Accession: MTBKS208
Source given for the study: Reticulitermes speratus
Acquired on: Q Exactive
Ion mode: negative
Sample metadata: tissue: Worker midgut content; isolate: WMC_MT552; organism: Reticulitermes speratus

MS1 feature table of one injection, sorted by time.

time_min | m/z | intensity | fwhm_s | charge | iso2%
55.06 | 391.8169 | 2.1e4 | 38 | - | -
55.06 | 488.8070 | 1.9e4 | 26 | - | -
55.06 | 391.9136 | 1.7e4 | 10 | - | -
55.06 | 523.7724 | 1.7e4 | 18 | - | -
55.06 | 434.0361 | 1.6e4 | 86 | - | -
55.06 | 539.7473 | 1.6e4 | 32 | - | -
55.06 | 498.0306 | 1.6e4 | 36 | - | -
55.09 | 515.7712 | 2.1e4 | 78 | - | -
55.09 | 326.9033 | 1.5e4 | 22 | - | -
55.13 | 307.0057 | 1.8e4 | 60 | - | -
55.13 | 349.9027 | 1.4e4 | 48 | - | -
55.16 | 473.9496 | 1.6e4 | 26 | - | -
55.16 | 397.9080 | 1.5e4 | 18 | - | -
55.19 | 256.9393 | 2.0e4 | 14 | - | -
55.19 | 568.7711 | 1.5e4 | 10 | - | -
55.26 | 229.8737 | 1.5e4 | 97 | - | -
55.29 | 480.9890 | 2.1e4 | 60 | - | -
55.29 | 296.8820 | 1.8e4 | 28 | - | -
55.29 | 431.9963 | 1.5e4 | 18 | - | -
55.33 | 553.8872 | 3.0e4 | 25 | - | -
55.33 | 304.8692 | 2.1e4 | 35 | - | -
55.33 | 646.7142 | 1.7e4 | 38 | - | -
55.33 | 545.9916 | 1.7e4 | 50 | - | -
55.33 | 372.0078 | 1.6e4 | 38 | - | -
55.36 | 484.7886 | 3.8e4 | 12 | - | -
55.36 | 375.8428 | 3.4e4 | 12 | - | -
55.36 | 428.8872 | 2.0e4 | 8 | - | -
55.36 | 391.9136 | 1.9e4 | 18 | - | -
55.36 | 404.8463 | 1.6e4 | 16 | - | -
55.36 | 385.8328 | 1.5e4 | 16 | - | -
55.36 | 274.8586 | 1.4e4 | 58 | - | -
55.39 | 521.7727 | 2.5e4 | 74 | - | -
55.39 | 509.7955 | 1.7e4 | 29 | - | -
55.39 | 457.9140 | 1.7e4 | 51 | - | -
55.39 | 616.7135 | 1.5e4 | 22 | - | -
55.42 | 351.8672 | 2.2e4 | 35 | - | -
55.42 | 460.0358 | 1.8e4 | 40 | - | -
55.42 | 245.1026 | 1.6e4 | 22 | - | -
55.46 | 498.1784 | 3.9e4 | 46 | - | -
55.46 | 438.9285 | 1.5e4 | 16 | - | -
